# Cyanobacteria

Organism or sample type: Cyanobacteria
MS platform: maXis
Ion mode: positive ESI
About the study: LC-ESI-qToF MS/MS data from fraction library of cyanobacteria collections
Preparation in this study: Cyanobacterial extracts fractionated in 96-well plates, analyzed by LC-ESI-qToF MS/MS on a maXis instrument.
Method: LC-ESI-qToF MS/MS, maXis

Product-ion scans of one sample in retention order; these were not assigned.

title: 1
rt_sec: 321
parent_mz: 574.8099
mz_array: [574.808, 330.149, 338.654, 291.191, 529.267, 330.651, 339.155, 252.155, 530.266, 326.142, 262.103, 340.654, 203.068, 292.196]
intensity_array: [999, 267, 266, 215, 191, 163, 150, 139, 134, 128, 123, 123, 116, 116]

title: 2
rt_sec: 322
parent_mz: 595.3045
mz_array: [266.071, 268.068, 238.076, 267.074, 240.072, 269.070, 513.296, 579.294, 578.255, 379.159, 595.307, 217.961, 241.080, 449.249]
intensity_array: [999, 682, 273, 205, 151, 78, 47, 39, 36, 35, 34, 32, 32, 32]

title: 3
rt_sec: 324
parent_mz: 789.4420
mz_array: [789.439, 304.294, 348.176, 467.051, 329.826, 410.220, 412.994, 189.135, 441.263, 693.281, 243.119, 409.233, 287.135, 306.307]
intensity_array: [999, 143, 141, 133, 126, 126, 124, 114, 114, 114, 112, 112, 110, 110]

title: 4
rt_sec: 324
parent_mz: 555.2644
mz_array: [555.260, 461.186, 175.109, 377.240, 521.255, 328.039, 470.115, 533.008, 119.087, 211.030, 164.084, 545.534, 228.018, 313.283]
intensity_array: [999, 103, 73, 73, 72, 71, 70, 69, 67, 67, 65, 65, 64, 61]

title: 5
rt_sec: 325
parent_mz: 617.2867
mz_array: [617.282, 559.324, 166.122, 560.325, 383.167, 137.096, 288.060, 583.313, 439.234, 615.348, 545.337, 196.134, 306.062, 331.182]
intensity_array: [999, 112, 67, 61, 59, 55, 53, 51, 50, 48, 47, 47, 46, 46]

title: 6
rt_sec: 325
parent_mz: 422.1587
mz_array: [422.158, 343.098, 182.064, 374.207, 294.119, 309.199, 341.100, 222.099, 179.074, 152.054, 420.176, 295.111, 298.107, 266.320]
intensity_array: [999, 287, 249, 234, 215, 204, 185, 143, 140, 130, 130, 124, 122, 121]

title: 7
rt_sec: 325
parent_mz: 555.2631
mz_array: [555.259, 313.273, 331.289, 404.168, 513.306, 323.105, 375.066, 374.149, 536.533, 136.991, 271.155, 502.202, 546.244, 292.104]
intensity_array: [999, 149, 86, 73, 69, 59, 57, 55, 55, 54, 54, 54, 54, 52]

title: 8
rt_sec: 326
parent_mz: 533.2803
mz_array: [533.277, 182.117, 352.168, 165.049, 135.079, 356.184, 531.397, 279.139, 217.030, 172.132, 479.046, 97.069, 334.201, 117.071]
intensity_array: [999, 744, 181, 156, 112, 89, 85, 83, 81, 76, 75, 73, 72, 70]

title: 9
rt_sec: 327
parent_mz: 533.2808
mz_array: [533.279, 182.117, 165.048, 352.167, 183.122, 356.185, 278.133, 135.081, 200.130, 363.211, 176.106, 493.052, 271.122, 101.117]
intensity_array: [999, 534, 197, 184, 142, 107, 83, 77, 73, 61, 56, 54, 52, 50]

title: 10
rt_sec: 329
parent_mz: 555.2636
mz_array: [555.260, 313.276, 404.166, 239.234, 545.519, 202.107, 184.961, 308.104, 291.196, 552.764, 459.200, 553.333, 191.012, 384.134]
intensity_array: [999, 36, 18, 18, 11, 10, 10, 10, 10, 9, 9, 8, 8, 7]

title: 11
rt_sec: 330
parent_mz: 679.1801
mz_array: [679.177, 677.370, 621.139, 184.045, 383.088, 140.054, 677.122, 621.193, 250.126, 574.315, 622.142, 121.100, 357.102, 185.081]
intensity_array: [999, 680, 362, 345, 166, 164, 134, 130, 123, 123, 119, 117, 116, 114]

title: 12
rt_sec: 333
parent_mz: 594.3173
mz_array: [594.313, 266.069, 592.372, 591.374, 309.201, 196.133, 266.129, 513.309, 268.067, 328.137, 282.981, 479.327, 259.081, 537.322]
intensity_array: [999, 330, 300, 217, 211, 192, 162, 158, 155, 149, 147, 141, 138, 130]

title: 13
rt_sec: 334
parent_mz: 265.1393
mz_array: [265.138, 156.034, 227.022, 131.002, 256.132, 147.029, 191.020, 237.224, 112.992, 245.036, 152.984, 263.124, 217.037, 225.139]
intensity_array: [999, 81, 63, 60, 46, 38, 33, 31, 27, 25, 25, 24, 23, 21]

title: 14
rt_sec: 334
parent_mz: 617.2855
mz_array: [617.280, 615.346, 308.180, 581.309, 408.227, 453.270, 353.211, 235.143, 280.149, 365.206, 545.320, 523.343, 373.253, 559.319]
intensity_array: [999, 651, 570, 325, 314, 282, 197, 192, 185, 185, 179, 174, 163, 163]

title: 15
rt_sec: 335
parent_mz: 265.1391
mz_array: [265.139, 131.001, 156.037, 147.031, 256.130, 149.013, 237.104, 191.022, 237.221, 263.126, 233.040, 203.020, 219.209, 238.228]
intensity_array: [999, 132, 123, 51, 50, 43, 35, 33, 32, 31, 23, 23, 20, 20]

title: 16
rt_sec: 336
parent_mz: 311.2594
mz_array: [207.098, 311.257, 208.103, 309.205, 237.223, 265.137, 149.087, 107.083, 309.130, 156.030, 263.098, 155.107, 230.078, 209.101]
intensity_array: [999, 716, 472, 239, 235, 139, 101, 90, 90, 84, 83, 82, 82, 79]

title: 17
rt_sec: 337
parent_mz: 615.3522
mz_array: [615.348, 559.330, 361.187, 306.064, 331.294, 166.120, 280.145, 529.805, 114.089, 295.047, 308.185, 160.991, 263.120, 307.156]
intensity_array: [999, 128, 125, 88, 82, 79, 69, 68, 60, 54, 52, 52, 52, 52]

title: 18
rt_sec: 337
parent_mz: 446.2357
mz_array: [446.231, 352.225, 268.171, 420.078, 149.037, 194.091, 431.214, 283.212, 161.100, 200.113, 235.065, 272.126, 282.178, 269.169]
intensity_array: [999, 147, 95, 93, 89, 89, 86, 84, 83, 81, 81, 79, 76, 74]

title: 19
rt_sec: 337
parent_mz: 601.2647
mz_array: [601.261, 210.966, 271.011, 271.991, 198.971, 375.228, 578.506, 196.151, 268.069, 341.141, 360.169, 478.123, 303.170, 307.224]
intensity_array: [999, 82, 75, 75, 72, 66, 66, 65, 65, 65, 65, 65, 63, 63]

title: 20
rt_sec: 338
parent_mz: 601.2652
mz_array: [601.260, 196.133, 268.069, 184.957, 270.985, 333.094, 274.096, 415.482, 534.074, 561.236, 198.963, 269.062, 245.130, 341.211]
intensity_array: [999, 69, 67, 64, 63, 56, 52, 49, 48, 48, 46, 46, 45, 45]

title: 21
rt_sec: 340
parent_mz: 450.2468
mz_array: [450.246, 254.076, 244.119, 394.140, 220.073, 448.230, 350.158, 448.187, 435.282, 134.102, 447.268, 164.061, 189.064, 202.097]
intensity_array: [999, 101, 98, 98, 96, 96, 95, 91, 90, 88, 88, 87, 84, 82]

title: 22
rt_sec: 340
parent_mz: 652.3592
mz_array: [652.352, 650.341, 311.189, 583.298, 513.303, 553.281, 582.316, 419.185, 613.206, 234.931, 466.311, 100.045, 288.965, 575.273]
intensity_array: [999, 307, 170, 164, 151, 151, 147, 126, 126, 120, 114, 112, 109, 109]

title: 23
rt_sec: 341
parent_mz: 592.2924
mz_array: [264.970, 266.070, 295.191, 313.203, 238.079, 331.215, 282.978, 196.133, 204.941, 124.997, 246.959, 296.165, 268.067, 488.229]
intensity_array: [999, 852, 852, 526, 375, 370, 352, 330, 299, 294, 272, 272, 268, 268]

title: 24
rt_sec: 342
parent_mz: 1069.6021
mz_array: [513.302, 514.306, 579.261, 580.287, 575.305, 296.998, 566.368, 353.262, 604.483, 759.692, 636.286, 710.788, 736.022, 514.235]
intensity_array: [999, 500, 138, 91, 78, 77, 74, 70, 68, 65, 63, 63, 60, 59]

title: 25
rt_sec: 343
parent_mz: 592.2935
mz_array: [266.072, 282.984, 196.134, 238.077, 331.213, 182.997, 246.957, 154.015, 264.966, 295.194, 197.137, 300.990, 240.073, 244.132]
intensity_array: [999, 668, 557, 504, 447, 418, 418, 403, 380, 380, 375, 375, 365, 365]

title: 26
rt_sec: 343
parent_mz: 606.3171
mz_array: [266.071, 592.290, 238.076, 196.133, 268.068, 267.074, 593.297, 379.155, 240.069, 603.266, 606.308, 479.204, 594.287, 214.140]
intensity_array: [999, 338, 320, 194, 110, 99, 74, 63, 57, 56, 45, 31, 23, 21]

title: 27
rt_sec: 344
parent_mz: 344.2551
mz_array: [288.160, 315.151, 324.136, 306.147, 333.143, 334.139, 315.660, 326.662, 269.116, 316.155, 325.133, 297.168, 307.148, 238.080]
intensity_array: [999, 915, 874, 756, 614, 453, 367, 294, 263, 235, 222, 217, 208, 170]

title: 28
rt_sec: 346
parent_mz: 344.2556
mz_array: [315.153, 306.148, 288.159, 324.135, 325.136, 326.661, 333.140, 307.146, 316.152, 334.138, 297.165, 334.661, 206.087, 308.671]
intensity_array: [999, 684, 565, 488, 453, 407, 390, 324, 289, 249, 230, 121, 100, 100]

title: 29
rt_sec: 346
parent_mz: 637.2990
mz_array: [635.296, 634.300, 633.296, 575.340, 576.340, 574.341, 597.318, 595.244, 598.322, 560.349, 596.321, 196.134, 637.298, 559.345]
intensity_array: [999, 886, 259, 140, 115, 108, 70, 61, 52, 49, 48, 44, 40, 39]

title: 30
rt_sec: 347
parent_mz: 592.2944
mz_array: [196.133, 266.069, 592.292, 268.068, 197.134, 379.159, 238.075, 572.295, 269.076, 574.282, 240.070, 154.015, 459.208, 479.202]
intensity_array: [999, 562, 409, 279, 203, 189, 169, 163, 160, 149, 132, 125, 122, 99]

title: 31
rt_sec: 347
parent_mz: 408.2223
mz_array: [222.095, 390.210, 374.213, 178.067, 406.206, 182.063, 153.061, 391.218, 152.054, 164.049, 168.048, 192.084, 342.187, 276.106]
intensity_array: [999, 409, 386, 382, 341, 316, 289, 271, 264, 264, 262, 223, 223, 204]

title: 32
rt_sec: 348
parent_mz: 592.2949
mz_array: [196.133, 266.071, 238.075, 268.070, 240.073, 592.293, 379.151, 576.295, 267.069, 197.137, 108.083, 479.204, 444.226, 270.069]
intensity_array: [999, 657, 436, 383, 294, 278, 253, 196, 127, 112, 101, 100, 92, 89]

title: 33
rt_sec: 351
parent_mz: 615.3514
mz_array: [270.066, 268.069, 269.072, 595.293, 240.073, 596.285, 242.070, 615.348, 196.133, 271.070, 241.078, 597.293, 383.151, 243.075]
intensity_array: [999, 904, 517, 497, 360, 356, 312, 263, 213, 190, 134, 103, 100, 89]

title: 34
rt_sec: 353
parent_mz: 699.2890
mz_array: [631.300, 633.297, 632.310, 573.339, 634.307, 697.262, 635.294, 325.216, 574.335, 695.269, 696.192, 419.142, 560.359, 575.336]
intensity_array: [999, 639, 386, 344, 301, 301, 220, 218, 160, 139, 133, 124, 121, 121]

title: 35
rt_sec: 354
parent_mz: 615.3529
mz_array: [615.350, 270.065, 268.068, 269.072, 595.292, 196.134, 596.285, 242.070, 240.074, 271.067, 241.077, 197.137, 381.154, 597.291]
intensity_array: [999, 786, 754, 429, 372, 356, 303, 181, 169, 138, 110, 79, 68, 59]

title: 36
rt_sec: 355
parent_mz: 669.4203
mz_array: [669.415, 604.272, 375.108, 208.079, 225.157, 379.151, 209.028, 318.208, 241.145, 423.143, 653.310, 548.218, 560.887, 602.293]
intensity_array: [999, 138, 107, 104, 102, 100, 95, 95, 91, 91, 91, 86, 86, 86]

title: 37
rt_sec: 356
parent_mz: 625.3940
mz_array: [625.390, 622.337, 623.307, 573.348, 306.147, 559.358, 306.342, 621.340, 165.131, 623.354, 325.797, 135.118, 611.314, 315.151]
intensity_array: [999, 252, 154, 114, 103, 103, 102, 102, 100, 100, 97, 95, 95, 94]

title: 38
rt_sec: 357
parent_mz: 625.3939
mz_array: [625.392, 622.335, 623.329, 621.337, 623.805, 196.132, 269.120, 622.810, 315.152, 202.098, 356.165, 573.341, 528.248, 166.120]
intensity_array: [999, 929, 509, 241, 226, 144, 129, 125, 122, 120, 120, 120, 112, 107]

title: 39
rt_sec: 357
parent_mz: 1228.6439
mz_array: [620.330, 631.300, 621.332, 633.298, 632.301, 634.298, 622.337, 635.295, 573.341, 623.338]
intensity_array: [999, 450, 363, 327, 162, 93, 88, 72, 30, 23]

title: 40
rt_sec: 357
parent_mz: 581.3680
mz_array: [581.367, 579.281, 244.126, 353.268, 225.162, 268.099, 154.027, 199.151, 354.282, 265.242, 211.081, 353.323, 247.244, 421.393]
intensity_array: [999, 195, 132, 125, 92, 89, 83, 83, 83, 82, 77, 77, 76, 76]

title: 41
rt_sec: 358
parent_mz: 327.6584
mz_array: [327.656, 319.154, 318.144, 219.216, 237.217, 322.123, 316.153, 297.170, 317.686, 249.132, 213.070, 306.150, 307.149, 255.248]
intensity_array: [999, 678, 310, 235, 223, 209, 200, 194, 188, 185, 180, 180, 180, 177]

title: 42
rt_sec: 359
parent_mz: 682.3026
mz_array: [682.302, 371.128, 389.137, 289.086, 299.068, 620.329, 316.138, 636.290, 390.146, 407.147, 317.075, 620.402, 271.074, 514.178]
intensity_array: [999, 563, 276, 258, 209, 126, 117, 106, 104, 104, 103, 94, 93, 90]

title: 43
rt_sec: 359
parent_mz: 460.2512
mz_array: [460.248, 334.235, 339.166, 135.081, 268.213, 458.675, 327.662, 241.074, 187.112, 269.185, 328.166, 135.065, 268.168, 320.142]
intensity_array: [999, 114, 93, 85, 83, 79, 74, 73, 70, 69, 67, 66, 66, 66]

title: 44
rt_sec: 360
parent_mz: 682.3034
mz_array: [682.299, 389.135, 371.126, 620.331, 299.070, 289.083, 636.293, 372.130, 637.313, 162.087, 317.079, 244.138, 407.147, 621.331]
intensity_array: [999, 436, 346, 273, 251, 195, 188, 158, 158, 129, 116, 113, 103, 97]

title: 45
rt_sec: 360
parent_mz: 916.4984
mz_array: [617.323, 617.824, 618.326, 618.824, 244.134, 620.320, 619.322, 636.295, 619.824]
intensity_array: [999, 836, 287, 79, 51, 36, 33, 30, 24]

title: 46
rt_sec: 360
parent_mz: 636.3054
mz_array: [633.295, 636.304, 634.299, 197.135, 575.342, 196.132, 325.215, 537.362, 166.122, 236.146, 454.358, 154.085, 595.317, 168.136]
intensity_array: [999, 745, 589, 105, 103, 100, 84, 76, 72, 68, 67, 65, 65, 62]

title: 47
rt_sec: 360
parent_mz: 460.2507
mz_array: [460.248, 327.657, 218.032, 311.158, 207.122, 165.060, 174.097, 389.189, 290.178, 157.113, 328.155, 245.102, 355.216, 188.072]
intensity_array: [999, 85, 75, 74, 73, 71, 69, 69, 68, 66, 66, 63, 62, 59]

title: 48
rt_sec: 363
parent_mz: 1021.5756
mz_array: [620.331, 621.333, 424.230, 622.336, 425.233]
intensity_array: [999, 281, 208, 88, 44]

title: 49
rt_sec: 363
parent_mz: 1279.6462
mz_array: [620.331, 682.301, 688.317, 621.335, 683.303, 684.306, 689.317, 622.332, 637.291, 1279.642]
intensity_array: [999, 530, 198, 192, 189, 55, 41, 30, 26, 26]

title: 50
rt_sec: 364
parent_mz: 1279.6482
mz_array: [620.330, 682.298, 683.302, 621.332, 688.316, 684.303, 689.314, 1279.649, 686.292]
intensity_array: [999, 498, 249, 232, 191, 43, 36, 28, 25]

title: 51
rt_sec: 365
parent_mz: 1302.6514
mz_array: [620.329, 621.332, 705.306, 706.309, 622.340, 636.309, 1302.645, 618.324, 637.313, 643.289, 642.309, 700.302, 710.266, 689.298]
intensity_array: [999, 495, 313, 172, 127, 76, 76, 65, 47, 44, 39, 38, 38, 37]

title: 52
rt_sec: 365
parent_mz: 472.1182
mz_array: [201.995, 203.992, 314.047, 316.044, 205.988, 318.042, 315.047, 168.016, 317.050, 166.018, 286.052, 204.997, 202.998, 472.119]
intensity_array: [999, 908, 859, 808, 564, 261, 235, 233, 212, 200, 164, 137, 104, 89]

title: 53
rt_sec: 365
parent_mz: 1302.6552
mz_array: [620.328, 621.329, 705.306, 706.303, 622.341, 701.301, 620.436, 637.301, 1302.644, 699.288, 703.293, 622.381, 704.269, 1299.616]
intensity_array: [999, 549, 363, 112, 107, 94, 92, 80, 74, 73, 73, 65, 60, 55]

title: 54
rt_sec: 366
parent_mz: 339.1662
mz_array: [327.657, 319.153, 328.158, 134.096, 339.163, 289.086, 319.653, 337.236, 256.096, 137.988, 328.656, 322.134, 220.172, 327.103]
intensity_array: [999, 708, 334, 166, 159, 119, 86, 64, 60, 51, 50, 45, 41, 41]

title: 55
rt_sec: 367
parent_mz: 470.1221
mz_array: [314.048, 316.046, 201.996, 203.992, 315.050, 318.042, 317.048, 288.051, 286.052, 166.020, 470.118, 168.017, 203.001, 205.990]
intensity_array: [999, 997, 441, 400, 194, 111, 91, 82, 73, 65, 64, 53, 51, 47]

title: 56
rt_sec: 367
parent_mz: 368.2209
mz_array: [368.218, 193.202, 161.140, 133.101, 301.156, 134.100, 331.164, 238.261, 319.656, 220.167, 288.171, 229.037, 171.003, 256.104]
intensity_array: [999, 92, 88, 86, 86, 85, 83, 81, 81, 76, 73, 70, 66, 66]

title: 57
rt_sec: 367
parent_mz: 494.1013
mz_array: [492.100, 494.097, 456.124, 458.136, 492.376, 166.019, 140.055, 424.227, 220.086, 180.028, 311.150, 457.114, 321.172, 280.076]
intensity_array: [999, 777, 435, 256, 153, 148, 133, 121, 103, 101, 100, 100, 98, 93]

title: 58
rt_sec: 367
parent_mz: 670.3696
mz_array: [670.364, 667.274, 244.130, 196.130, 668.282, 263.139, 627.354, 631.304, 660.433, 460.360, 668.369, 118.062, 520.405, 205.098]
intensity_array: [999, 191, 143, 123, 97, 89, 89, 81, 81, 80, 80, 76, 73, 69]

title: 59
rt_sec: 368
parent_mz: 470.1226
mz_array: [314.048, 316.045, 201.995, 203.993, 315.052, 318.042, 286.054, 288.048, 317.048, 470.119, 202.999, 130.041, 140.053, 166.017]
intensity_array: [999, 799, 646, 642, 196, 126, 116, 112, 99, 95, 82, 63, 52, 46]

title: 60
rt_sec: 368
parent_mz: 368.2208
mz_array: [368.218, 189.077, 327.203, 220.168, 366.298, 337.160, 141.074, 199.181, 319.661, 328.158, 321.657, 319.153, 289.151, 271.001]
intensity_array: [999, 120, 118, 111, 102, 95, 87, 84, 82, 81, 80, 78, 77, 75]

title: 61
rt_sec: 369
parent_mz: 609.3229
mz_array: [266.071, 268.068, 196.132, 238.074, 267.074, 240.074, 592.290, 594.292, 269.070, 595.290, 609.331, 593.294, 607.308, 244.135]
intensity_array: [999, 429, 296, 273, 256, 227, 194, 150, 98, 89, 77, 72, 61, 49]

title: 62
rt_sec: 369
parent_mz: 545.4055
mz_array: [545.402, 507.997, 266.189, 320.218, 498.494, 451.986, 499.733, 127.034, 512.012, 374.241, 320.156, 502.768, 356.871, 241.071]
intensity_array: [999, 123, 117, 110, 101, 83, 83, 81, 79, 76, 74, 73, 72, 70]

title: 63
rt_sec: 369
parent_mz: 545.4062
mz_array: [545.403, 498.489, 498.991, 508.007, 489.478, 542.250, 543.272, 536.251, 384.210, 409.023, 507.501, 348.960, 482.130, 165.054]
intensity_array: [999, 118, 84, 77, 65, 47, 46, 44, 41, 40, 40, 38, 38, 38]

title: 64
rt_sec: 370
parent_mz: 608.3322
mz_array: [266.071, 268.067, 608.330, 592.290, 238.075, 594.287, 196.135, 606.314, 240.072, 593.294, 267.073, 355.152, 379.158, 152.990]
intensity_array: [999, 405, 374, 290, 256, 250, 238, 210, 148, 133, 126, 74, 67, 65]

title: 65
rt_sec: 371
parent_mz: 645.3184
mz_array: [645.316, 587.354, 266.070, 588.356, 249.159, 361.184, 609.339, 573.366, 611.337, 166.122, 210.145, 308.060, 311.207, 250.122]
intensity_array: [999, 264, 138, 108, 94, 88, 86, 85, 83, 65, 65, 65, 58, 57]

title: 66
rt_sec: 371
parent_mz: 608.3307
mz_array: [266.070, 608.329, 606.315, 238.076, 268.068, 196.131, 592.287, 355.161, 267.074, 341.148, 594.289, 244.135, 593.289, 197.137]
intensity_array: [999, 898, 590, 545, 447, 389, 319, 201, 194, 163, 152, 126, 118, 117]

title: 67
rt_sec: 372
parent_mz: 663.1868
mz_array: [663.181, 197.075, 425.132, 184.044, 215.086, 225.065, 201.068, 660.267, 627.202, 157.077, 140.054, 166.030, 661.284, 435.126]
intensity_array: [999, 138, 117, 112, 89, 79, 77, 67, 64, 62, 61, 55, 52, 52]

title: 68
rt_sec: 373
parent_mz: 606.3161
mz_array: [606.313, 266.070, 355.164, 196.131, 592.291, 238.074, 269.091, 341.147, 288.152, 267.076, 276.162, 356.173, 498.211, 290.176]
intensity_array: [999, 423, 216, 179, 172, 142, 137, 129, 124, 72, 69, 69, 68, 64]

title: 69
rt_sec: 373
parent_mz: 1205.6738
mz_array: [620.328, 608.330, 621.332, 606.315, 609.331, 622.340, 607.323, 610.330, 192.097, 623.341, 682.311, 608.841, 196.134, 326.379]
intensity_array: [999, 879, 573, 333, 267, 150, 125, 125, 74, 67, 67, 63, 59, 57]

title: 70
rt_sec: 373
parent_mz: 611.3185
mz_array: [266.072, 608.329, 244.132, 268.070, 609.330, 196.132, 240.075, 355.162, 355.221, 269.072, 594.291, 379.150, 592.292, 238.074]
intensity_array: [999, 976, 746, 746, 639, 385, 352, 309, 291, 282, 262, 259, 251, 246]

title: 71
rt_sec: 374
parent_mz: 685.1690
mz_array: [685.165, 649.187, 620.328, 650.188, 651.187, 605.197, 621.331, 682.305, 404.126, 606.201, 421.131, 607.193, 683.302, 474.156]
intensity_array: [999, 371, 178, 155, 120, 116, 96, 72, 55, 54, 53, 50, 49, 46]

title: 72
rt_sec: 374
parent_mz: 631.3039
mz_array: [631.299, 196.134, 166.123, 573.335, 595.322, 168.138, 559.345, 361.188, 148.052, 537.365, 575.336, 306.064, 574.343, 296.181]
intensity_array: [999, 162, 140, 135, 133, 115, 113, 110, 108, 79, 77, 73, 63, 55]

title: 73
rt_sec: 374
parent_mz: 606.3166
mz_array: [606.313, 266.069, 269.087, 288.158, 238.076, 592.291, 341.145, 268.068, 534.254, 342.150, 379.148, 468.207, 355.162, 196.135]
intensity_array: [999, 197, 137, 126, 101, 90, 89, 73, 72, 65, 59, 48, 47, 43]

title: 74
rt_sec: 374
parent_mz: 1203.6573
mz_array: [620.330, 621.335, 606.312, 608.326, 607.321, 622.337, 609.324, 610.336, 278.117, 428.206, 645.312, 550.242, 585.333, 606.447]
intensity_array: [999, 393, 378, 192, 183, 94, 80, 62, 32, 30, 29, 28, 28, 28]

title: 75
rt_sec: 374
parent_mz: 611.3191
mz_array: [266.072, 268.067, 608.326, 270.065, 609.330, 244.133, 267.075, 196.135, 238.075, 240.077, 592.292, 595.288, 269.069, 598.341]
intensity_array: [999, 733, 659, 280, 269, 267, 222, 220, 208, 188, 163, 139, 125, 100]

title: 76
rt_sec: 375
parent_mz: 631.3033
mz_array: [631.299, 573.342, 595.323, 575.336, 196.135, 596.327, 166.123, 296.183, 168.138, 148.053, 325.209, 202.101, 574.346, 235.150]
intensity_array: [999, 234, 212, 153, 142, 123, 116, 89, 79, 78, 76, 64, 62, 57]

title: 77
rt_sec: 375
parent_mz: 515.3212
mz_array: [515.317, 116.029, 333.088, 318.655, 456.721, 359.263, 214.102, 203.105, 201.026, 380.132, 140.054, 171.110, 196.093, 297.101]
intensity_array: [999, 68, 64, 63, 59, 58, 55, 54, 52, 51, 50, 46, 46, 46]

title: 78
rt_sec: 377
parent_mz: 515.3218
mz_array: [515.320, 185.049, 513.282, 363.159, 498.507, 316.198, 334.072, 501.604, 156.097, 228.237, 219.208, 479.656, 484.239, 431.759]
intensity_array: [999, 91, 91, 90, 87, 85, 84, 81, 79, 78, 73, 73, 72, 70]

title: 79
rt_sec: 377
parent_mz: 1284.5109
mz_array: [620.328, 621.331, 685.166, 687.164, 688.160, 686.164, 689.160, 688.322, 500.327, 690.154, 606.328, 622.338, 689.309, 649.179]
intensity_array: [999, 600, 593, 471, 404, 369, 358, 150, 140, 98, 95, 85, 83, 81]

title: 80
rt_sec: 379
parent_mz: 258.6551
mz_array: [188.063, 256.296, 156.089, 242.163, 155.042, 154.057, 108.094, 165.031, 254.155, 239.159, 249.779, 203.114, 206.069, 160.086]
intensity_array: [999, 908, 895, 843, 830, 804, 792, 765, 753, 740, 740, 726, 726, 701]

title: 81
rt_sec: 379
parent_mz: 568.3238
mz_array: [500.334, 501.336, 387.251, 388.251, 257.155, 370.234, 568.317, 502.334, 389.251, 288.202, 392.215, 153.090, 419.144, 455.204]
intensity_array: [999, 448, 346, 184, 166, 76, 67, 61, 54, 48, 45, 44, 41, 40]

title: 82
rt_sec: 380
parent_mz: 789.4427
mz_array: [789.438, 500.330, 183.063, 371.166, 759.434, 616.353, 615.353, 429.210, 197.080, 501.335, 341.157, 389.178, 441.254, 213.075]
intensity_array: [999, 47, 34, 32, 30, 30, 26, 23, 22, 20, 19, 18, 16, 15]

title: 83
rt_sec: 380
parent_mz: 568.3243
mz_array: [500.336, 387.251, 501.338, 257.151, 388.252, 502.340, 370.240, 522.310, 371.238, 258.156, 389.253, 568.318, 386.200, 454.188]
intensity_array: [999, 451, 333, 160, 97, 95, 86, 66, 63, 51, 46, 43, 37, 36]

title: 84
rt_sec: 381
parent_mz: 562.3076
mz_array: [516.297, 386.198, 562.301, 404.212, 517.300, 342.204, 559.998, 107.084, 251.039, 256.080, 307.126, 559.007, 160.061, 498.292]
intensity_array: [999, 772, 660, 371, 309, 251, 209, 171, 164, 164, 155, 144, 136, 129]

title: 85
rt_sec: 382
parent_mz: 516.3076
mz_array: [516.309, 386.196, 189.166, 269.187, 129.097, 358.215, 406.199, 388.208, 196.031, 168.042, 182.943, 270.186, 155.049, 348.249]
intensity_array: [999, 170, 123, 104, 86, 74, 72, 69, 68, 67, 67, 67, 66, 66]

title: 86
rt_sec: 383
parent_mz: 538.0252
mz_array: [383.966, 201.995, 203.992, 385.963, 381.968, 205.988, 382.970, 387.961, 386.967, 355.975, 384.969, 357.971, 202.999, 166.019]
intensity_array: [999, 719, 579, 576, 480, 322, 113, 103, 100, 95, 90, 84, 78, 76]

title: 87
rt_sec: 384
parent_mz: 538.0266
mz_array: [383.967, 385.963, 381.970, 201.996, 203.991, 384.970, 205.990, 382.974, 355.972, 387.960, 386.963, 353.972, 507.495, 204.994]
intensity_array: [999, 593, 517, 389, 329, 159, 146, 128, 90, 90, 67, 56, 55, 47]

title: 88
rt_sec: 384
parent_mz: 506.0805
mz_array: [168.034, 350.005, 170.032, 348.009, 352.003, 322.011, 349.011, 351.008, 172.027, 320.012, 503.341, 171.033, 169.038, 324.004]
intensity_array: [999, 970, 794, 712, 428, 180, 177, 165, 138, 137, 119, 116, 94, 92]

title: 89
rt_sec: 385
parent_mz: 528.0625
mz_array: [528.061, 526.064, 293.085, 168.034, 140.054, 294.084, 221.133, 454.117, 166.068, 196.028, 432.131, 248.079, 104.047, 227.141]
intensity_array: [999, 720, 334, 295, 207, 172, 152, 152, 143, 124, 122, 109, 102, 102]

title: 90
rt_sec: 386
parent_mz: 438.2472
mz_array: [438.244, 234.095, 247.069, 266.154, 344.162, 178.068, 191.108, 372.180, 192.091, 253.122, 436.192, 115.034, 398.224, 168.048]
intensity_array: [999, 139, 110, 105, 105, 100, 96, 96, 94, 89, 87, 84, 84, 80]

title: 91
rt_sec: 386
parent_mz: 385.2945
mz_array: [385.292, 383.275, 292.076, 337.910, 129.079, 331.128, 140.058, 132.056, 138.034, 297.146, 341.244, 356.175, 181.069, 133.067]
intensity_array: [999, 129, 97, 94, 83, 82, 80, 79, 76, 76, 76, 74, 73, 72]
